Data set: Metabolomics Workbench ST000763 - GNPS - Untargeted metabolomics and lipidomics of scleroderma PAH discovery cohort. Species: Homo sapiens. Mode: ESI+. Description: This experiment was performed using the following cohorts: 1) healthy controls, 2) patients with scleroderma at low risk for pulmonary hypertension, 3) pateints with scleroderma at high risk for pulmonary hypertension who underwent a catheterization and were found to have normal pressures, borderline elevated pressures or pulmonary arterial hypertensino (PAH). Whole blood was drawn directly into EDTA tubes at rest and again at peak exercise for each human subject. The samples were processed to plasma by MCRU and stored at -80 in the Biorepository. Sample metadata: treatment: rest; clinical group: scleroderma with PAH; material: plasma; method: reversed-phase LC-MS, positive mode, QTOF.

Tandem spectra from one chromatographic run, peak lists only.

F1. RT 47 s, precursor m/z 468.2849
55.0576 1
83.0883 2
100.1127 28
133.0910 1
239.1508 1
283.1770 2
331.1300 1
369.1859 2
377.0889 1
387.1951 1
395.0995 3
415.3131 1
432.3497 1
433.3302 1
451.1634 10
451.3012 1
451.3403 2
468.2860 100

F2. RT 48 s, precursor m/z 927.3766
437.1915 2
453.1584 23
513.1776 100
867.3602 61
927.3759 69

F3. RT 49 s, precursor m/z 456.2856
59.0638 15
88.0776 51
88.1136 100
100.1109 5
156.1376 20
289.2170 7
327.2107 12
369.1933 7
375.3141 16
375.3360 12
379.3175 10
385.3036 16
397.1977 6
403.3214 42
421.3315 49
421.3479 18
439.2353 6
439.3354 36

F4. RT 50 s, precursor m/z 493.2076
165.0310 4
175.0154 9
227.0442 3
275.0702 3
321.0255 5
331.1310 26
339.0499 3
363.1664 3
377.0930 16
387.1934 16
395.1039 34
433.1511 15
448.2062 7
451.1632 92
475.1473 3
475.3765 3
476.3024 3
493.2108 100

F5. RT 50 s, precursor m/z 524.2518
331.1307 12
377.0906 6
387.1915 7
395.1003 19
433.1509 8
451.1633 100
507.2244 7
524.2551 17

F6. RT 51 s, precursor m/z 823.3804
407.1817 23
408.1868 37
409.1707 59
415.2007 4
416.2087 3
437.1938 100
438.1963 39
439.1973 29
453.1666 13
454.1727 2
455.1596 8
455.1924 3
823.3795 76

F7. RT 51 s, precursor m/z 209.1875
57.0737 40
83.0870 87
91.0513 30
93.0745 82
95.0875 31
107.0918 22
109.1009 100
119.0875 23
125.0690 24
125.0978 36
133.0864 74
135.1074 25
135.1184 62
153.1338 79
179.1059 43
191.1758 59
194.1383 44

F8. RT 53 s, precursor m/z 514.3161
55.0579 2
83.0874 5
100.1135 56
119.0863 23
135.0808 6
281.1387 5
295.1168 1
397.2014 1
415.2118 48
512.6799 1
514.3149 100

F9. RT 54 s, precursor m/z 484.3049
55.0579 1
83.0879 3
88.0767 4
88.1135 6
100.1136 36
119.0854 1
133.0652 8
251.1273 11
385.2027 3
389.3363 1
397.2003 2
403.3587 3
413.3435 3
431.3537 5
449.3600 5
467.3734 4
484.3048 100

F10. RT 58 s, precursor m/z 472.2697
59.0648 1
74.0985 4
88.0773 25
88.1139 14
100.1140 2
119.0883 3
133.0673 6
153.0940 1
251.1273 7
303.1584 2
321.1743 2
385.2047 2
412.1152 1
419.3473 2
427.2131 6
437.2361 1
437.3325 1
472.2744 100

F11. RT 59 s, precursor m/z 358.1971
91.0596 2
98.9798 4
149.0242 5
152.0648 7
187.9174 2
196.9179 3
229.0431 3
256.9633 45
265.0526 3
313.1425 13
341.0911 100
358.1994 28

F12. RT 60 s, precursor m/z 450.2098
100.1111 5
119.0855 36
135.0835 2
165.0311 3
293.0295 4
299.1053 3
316.1093 5
337.0179 7
349.0910 2
349.1047 4
351.2063 2
377.0796 2
393.1007 3
394.0828 8
405.1598 14
433.1759 100
433.2106 2
450.2081 35

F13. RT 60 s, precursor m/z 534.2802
98.9843 2
100.1145 12
101.1134 3
119.0878 7
155.0483 3
268.1659 3
337.0212 4
393.0845 20
393.1116 3
433.1935 4
435.1708 8
449.1445 19
478.1926 5
499.3888 3
517.2079 8
517.2462 4
517.3913 6
534.2841 100

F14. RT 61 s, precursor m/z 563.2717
59.0635 9
267.1693 3
268.1760 1
297.2301 3
337.2032 2
378.9497 2
434.1963 2
459.1742 2
464.2070 5
464.2562 2
501.1927 2
503.1428 4
503.2267 2
503.3005 18
527.2999 6
545.3964 5
546.2418 7
563.2756 100

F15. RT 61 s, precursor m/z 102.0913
58.0692 9
60.0480 100
60.0838 18
74.0989 7
102.0937 84

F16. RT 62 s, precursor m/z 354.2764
88.0767 10
88.1139 100
98.9858 6
155.0468 3
211.1083 4
267.1722 10
354.2762 44

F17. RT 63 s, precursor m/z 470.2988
71.0843 4
74.0993 5
88.1148 7
100.1128 17
102.1177 7
102.1263 3
133.0669 5
184.0731 6
245.2208 4
319.1608 9
389.3398 29
399.3106 3
416.3465 7
417.3381 18
434.3564 10
435.3456 32
453.3600 16
470.3058 100

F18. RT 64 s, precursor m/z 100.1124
53.0420 4
55.0579 100
83.0878 75
100.1141 65

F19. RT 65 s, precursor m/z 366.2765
55.0573 3
83.0870 11
88.0771 15
88.1134 31
98.9854 24
100.1136 91
155.0457 9
211.1092 11
267.1716 34
279.0944 4
366.2766 100

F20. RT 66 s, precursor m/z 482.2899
100.1124 30
119.0846 4
173.1300 3
177.1146 3
184.0819 10
249.1213 4
331.2704 4
374.9619 5
387.3127 4
409.1772 5
411.3121 13
419.3600 16
422.1856 17
429.3396 24
447.3510 42
465.3602 33
480.7774 4
482.2863 100

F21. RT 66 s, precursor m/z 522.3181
83.0902 2
100.1136 19
105.0669 2
184.0732 13
185.0774 4
186.0822 3
256.1348 1
265.1074 1
271.1287 1
289.1518 3
337.0354 2
393.0850 11
437.1798 5
449.0981 1
449.1466 12
505.2071 4
505.2290 8
522.3212 100

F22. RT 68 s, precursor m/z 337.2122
59.0632 100
84.0825 10
100.1161 10
133.0618 20
145.0737 5
159.1145 13
169.1035 13
187.1100 16
196.1423 6
216.9473 16
236.1058 7
236.1344 18
238.1488 21
250.2208 9
253.0923 5
254.1492 7
279.0966 31
295.2183 13

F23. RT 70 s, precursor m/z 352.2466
74.0986 100
84.0906 4
89.0574 14
95.0838 4
127.0862 7
177.1138 7
185.1548 7
195.1244 31
197.1456 4
200.1294 7
209.1284 6
253.1742 18
269.1742 13
279.0984 17
294.1703 7
317.2132 5
320.2192 9
335.2794 89

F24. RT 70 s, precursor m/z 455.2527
59.0633 51
101.1162 2
119.0843 2
356.2186 1
377.3530 1
395.1544 1
395.3551 1
397.1938 4
401.3425 2
419.3405 2
455.2535 100

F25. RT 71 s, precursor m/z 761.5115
100.1149 3
414.2798 2
414.2986 12
432.3124 3
465.2089 2
465.2344 2
495.2379 1
614.1843 6
616.1753 53
632.1526 4
639.3090 1
644.3784 4
644.4005 8
662.4227 3
701.2307 2
701.2621 3
701.3293 11
761.5137 100

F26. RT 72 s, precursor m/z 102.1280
58.0673 9
60.0477 97
60.0846 14
72.0810 2
74.0981 6
102.1298 100

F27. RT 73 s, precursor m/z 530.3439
88.0770 67
88.1138 100
100.1139 43
116.1077 15
133.0636 31
231.1039 44
249.1118 43
263.2408 17
281.2495 69
291.1598 25
299.2527 18
309.1649 19
317.2648 70
389.2747 28
415.2178 20
477.3820 38
495.3982 18
513.4086 32

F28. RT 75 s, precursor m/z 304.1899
69.0408 7
77.0449 6
88.0770 7
107.0495 14
113.0602 60
133.0703 6
135.0811 100
154.0824 7
185.0941 75
193.1215 32
231.1041 45
241.2058 7
262.1057 5
262.9838 5
263.0479 5
263.1268 7
287.1555 32
287.1768 18

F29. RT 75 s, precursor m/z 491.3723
59.0622 6
100.1108 6
104.1110 6
166.0646 7
184.0727 48
215.1449 7
223.0569 19
271.2049 9
279.1206 19
319.0475 16
375.1148 34
387.2531 17
431.1744 100
431.2510 6
433.1024 5
437.3365 5
473.3633 17
491.3696 55

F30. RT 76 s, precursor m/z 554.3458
83.0888 1
100.1139 11
119.0855 5
249.1854 2
263.1202 1
379.2859 1
391.3740 2
397.2041 2
413.2712 14
455.2426 13
481.1724 1
483.3789 3
494.2728 2
501.3928 5
519.4055 10
537.4092 11
542.3198 2
554.3472 100

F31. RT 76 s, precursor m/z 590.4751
89.0606 4
100.1120 22
119.0878 3
133.0852 9
147.0800 3
165.0925 4
235.1396 3
247.2076 12
291.2323 22
317.2541 3
415.2054 8
447.2549 15
491.3083 4
503.2883 3
530.3126 6
531.2509 36
532.4075 3
573.3969 100

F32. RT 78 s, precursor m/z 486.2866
83.0879 2
88.1143 6
100.1143 22
291.2269 5
331.1288 2
349.3438 3
387.1864 9
391.3581 2
405.3680 9
415.3389 2
415.3719 3
433.3672 10
451.3686 3
451.3971 2
468.3916 2
469.3696 6
469.3976 6
486.2923 100

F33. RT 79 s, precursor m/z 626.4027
95.0879 2
100.1152 3
113.0976 23
415.2107 4
461.1911 2
461.2110 6
514.3221 1
527.3037 8
558.2964 1
564.3065 2
565.1489 2
566.2852 2
568.3282 10
573.4685 4
591.4505 1
591.4899 1
609.4763 2
626.4068 100

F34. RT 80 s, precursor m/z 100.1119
53.0421 4
55.0578 100
83.0878 74
100.1144 66

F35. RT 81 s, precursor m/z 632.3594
100.1143 5
119.0862 4
230.2475 3
265.1072 2
310.0175 1
399.1727 2
477.2216 1
497.1497 1
533.2546 11
544.3513 1
545.3399 3
570.1456 1
570.1735 5
573.1422 4
614.1348 5
614.1744 2
615.1835 1
632.3555 100

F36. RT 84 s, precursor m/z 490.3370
59.0628 5
88.0770 50
88.1136 100
403.2338 3

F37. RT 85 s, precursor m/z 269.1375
84.0824 96
100.1137 42
100.9898 84
126.0930 71
139.0029 37
152.1056 26
167.0377 54
213.1255 92
252.1413 100

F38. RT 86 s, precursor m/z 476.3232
74.0983 51
100.1134 2
243.0136 3
271.2056 3
375.1107 3
393.2069 3
431.1745 100
476.3202 89

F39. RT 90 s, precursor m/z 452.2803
55.0572 3
83.0874 6
100.1135 84
133.0912 2
157.0977 7
239.1450 9
389.3413 19
399.3123 5
399.3239 4
417.3257 2
417.3488 3
435.3613 7
452.2815 100

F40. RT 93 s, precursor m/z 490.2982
88.0775 64
88.1137 100
100.1126 8
251.1993 2
389.1240 3
431.2096 6
445.1878 32
455.3255 3
473.3590 2

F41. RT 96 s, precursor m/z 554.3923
104.1079 3
184.0734 13
478.3279 7
496.3389 100
554.3919 14

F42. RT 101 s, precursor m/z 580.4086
184.0730 12
504.3447 6
522.3549 100
580.4074 17

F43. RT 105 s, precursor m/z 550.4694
59.0633 13
100.1153 7
119.0863 25
133.0645 6
135.0789 4
184.0738 100
235.1560 5
237.1643 17
279.1238 6
297.1347 6
309.1364 9
413.1937 10
435.1698 11
437.2031 5
447.2550 5
491.2387 5
533.2930 71
550.4660 72

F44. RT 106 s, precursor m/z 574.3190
100.1138 17
119.0872 28
133.0647 5
184.0746 6
185.0786 3
421.2057 15
423.2156 11
423.2357 4
433.1466 3
454.1266 3
454.1511 3
492.1751 3
494.4287 3
539.2681 2
544.3416 7
556.3662 3
557.2944 100
574.3165 78

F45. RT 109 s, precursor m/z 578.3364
88.0774 6
88.1138 19
119.0790 4
165.0318 4
183.0413 9
229.0027 26
379.1041 4
417.1555 3
435.1700 100
437.1730 5
457.2027 4
477.1866 3
478.2071 5
491.2306 29
518.2599 5
520.3130 3
522.3339 3
561.2640 3

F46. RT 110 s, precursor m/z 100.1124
53.0420 4
55.0584 100
83.0883 73
100.1148 59

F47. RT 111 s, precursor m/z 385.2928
100.1126 3
319.1918 7
325.2115 77
385.2900 100

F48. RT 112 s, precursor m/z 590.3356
100.1129 6
165.0314 2
183.0420 6
229.0024 23
379.1055 6
435.1682 100
491.2295 24
590.3337 62

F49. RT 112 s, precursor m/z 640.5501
83.0862 1
100.1136 20
127.1133 1
219.1734 1
263.2393 1
281.2463 2
299.2604 1
317.2692 2
356.2091 1
523.4506 1
580.3724 1
580.3962 3
640.5479 100

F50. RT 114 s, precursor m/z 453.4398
62.9817 5
83.0883 5
100.1136 61
239.1483 8
319.1841 5
319.2985 10
333.1359 4
336.3259 39
354.3369 10
390.3453 11
393.2130 4
393.2466 4
393.2704 7
418.3395 10
435.3445 11
435.3752 6
436.3736 9
453.4415 100

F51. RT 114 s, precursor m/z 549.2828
59.0634 8
119.0853 3
120.0904 1
184.0740 2
185.0763 1
235.1463 1
398.2190 1
435.1691 2
437.1910 3
448.1898 1
489.2184 1
490.2356 2
490.2560 1
493.2726 1
531.3569 2
531.3834 1
532.2780 13
549.2864 100

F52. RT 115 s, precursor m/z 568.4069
104.1076 2
184.0733 12
492.3423 8
510.3541 100
568.4064 13

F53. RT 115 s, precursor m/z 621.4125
100.1116 4
101.1158 2
184.0743 4
213.0509 5
259.0121 12
260.0178 4
341.1859 3
410.1279 3
465.1822 19
466.1832 34
521.2349 4
522.2486 11
522.3533 3
522.4420 1
534.2922 2
561.3828 3
563.4022 2
621.4178 100

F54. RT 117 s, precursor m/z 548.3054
104.1084 5
119.0861 19
133.0656 4
184.0737 12
235.1512 1
263.1290 5
307.1156 2
313.1183 2
397.1964 5
411.1663 2
447.1992 2
489.2366 14
492.2711 3
503.2572 3
530.3564 4
531.2727 61
548.3095 100

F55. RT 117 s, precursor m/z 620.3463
100.1134 6
147.0200 2
184.0738 5
213.0505 11
259.0113 19
409.1167 5
465.1794 100
521.2431 14
620.3452 81

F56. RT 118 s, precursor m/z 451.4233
100.1140 9
245.0004 3
321.0379 2
335.2963 4
352.3204 23
378.0876 4
434.1565 100
451.4253 20

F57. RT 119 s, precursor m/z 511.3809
86.0980 4
104.1080 22
105.1113 6
124.9997 7
166.0636 2
184.0738 100
185.0767 30
258.1102 3
327.2896 2
328.2937 6
434.2753 3
455.1386 5
493.3478 55
509.7293 3

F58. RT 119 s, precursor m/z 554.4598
100.1133 3
184.0757 4
223.0548 4
327.2010 14
397.0504 2
451.2184 27
453.1243 5
455.3867 4
456.1311 7
457.1489 5
496.3438 19
501.3883 2
509.1756 20
510.3479 4
513.2135 6
519.4055 4
537.4239 6
554.4602 100

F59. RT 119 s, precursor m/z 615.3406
89.0612 13
104.1101 10
133.0860 30
134.0897 10
177.1152 18
221.1416 10
371.2129 9
415.2521 88
416.2549 71
451.2343 9
452.2216 16
474.2626 27
532.3354 15
533.3437 100
598.4424 12
598.4647 18
613.5050 8
615.3327 88

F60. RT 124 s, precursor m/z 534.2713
244.9966 5
321.0299 7
335.1760 3
377.0919 18
433.1537 100
478.2101 3
489.2169 5
534.2755 59

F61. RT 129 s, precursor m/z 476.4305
83.0870 2
100.1125 24
195.1208 2
295.1961 24
296.1968 55
355.2129 6
356.2214 21
356.2505 1
356.2680 1
377.3242 2
393.2271 2
416.2408 3
416.2858 4
441.3696 1
458.3687 1
459.2744 1
476.4313 100

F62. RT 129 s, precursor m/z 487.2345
69.0721 1
149.0345 2
151.0530 4
179.0029 1
197.0095 1
217.0989 13
225.0751 1
235.1095 30
281.0693 25
427.2135 1
431.1778 1
431.1997 1
444.2561 2
446.1154 1
485.6861 2
487.2381 100

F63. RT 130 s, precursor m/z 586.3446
100.1128 3
151.0556 2
217.0989 6
235.1079 15
281.0717 16
317.2675 3
487.2370 100
533.4573 3
551.4697 6
569.4708 5
586.3435 48

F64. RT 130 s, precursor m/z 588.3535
83.0872 3
100.1132 41
244.9955 3
321.0288 3
377.0920 13
433.1530 100
489.2178 4
532.2530 2

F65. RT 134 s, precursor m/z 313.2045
91.0556 44
149.0233 60
205.0862 15
239.0621 3
295.1939 100
296.2052 5

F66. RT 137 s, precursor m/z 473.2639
59.0636 11
158.0100 2
295.1967 19
353.1549 19
353.2357 1
353.2487 9
355.2089 2
412.9363 2
413.1314 2
413.2576 3
473.2648 100

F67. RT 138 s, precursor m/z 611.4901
104.1106 3
184.0728 11
279.2361 3
280.2394 5
295.1923 18
295.2245 4
296.2279 3
355.2249 3
404.3603 6
491.3325 5
506.3720 5
524.3715 100
551.4333 22
558.4501 10
576.4667 29
593.3904 3
594.4783 16
611.4878 10

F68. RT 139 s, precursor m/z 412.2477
55.0587 7
83.0882 10
88.1156 5
100.1132 94
100.1335 6
133.0662 6
194.0877 3
310.1736 2
313.1736 4
325.2722 9
377.3128 2
412.2458 100

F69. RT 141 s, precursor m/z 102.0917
58.0691 10
60.0481 100
60.0835 19
74.0993 8
102.0933 67

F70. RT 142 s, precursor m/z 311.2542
85.0414 2
100.1128 5
127.0843 2
156.1106 2
175.1097 2
209.1366 2
210.0940 1
212.1050 3
212.1361 7
221.1136 3
224.1435 4
251.1514 2
252.1321 7
294.1751 2
294.1871 1
294.2030 4
294.2417 4
311.2527 100

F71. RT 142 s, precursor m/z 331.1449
91.0548 5
92.0585 8
98.9880 12
149.0251 16
150.0282 7
176.9871 9
206.0929 9
219.1173 8
220.1240 75
225.0634 8
234.1402 5
235.1468 70
236.1167 14
251.1440 12
252.9970 6
281.1200 7
314.1521 18
331.1474 100

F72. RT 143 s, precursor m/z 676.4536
184.0725 20
557.1604 5
616.1751 100
676.4506 96

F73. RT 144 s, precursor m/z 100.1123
53.0426 4
55.0584 100
83.0883 71
100.1150 53

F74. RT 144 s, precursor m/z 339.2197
83.0875 3
98.9723 2
100.1131 3
114.9591 2
158.9953 5
170.9928 4
171.0892 2
197.1329 5
219.0170 5
219.0432 2
240.1400 4
240.1705 5
297.1373 5
321.2121 100
337.1561 2
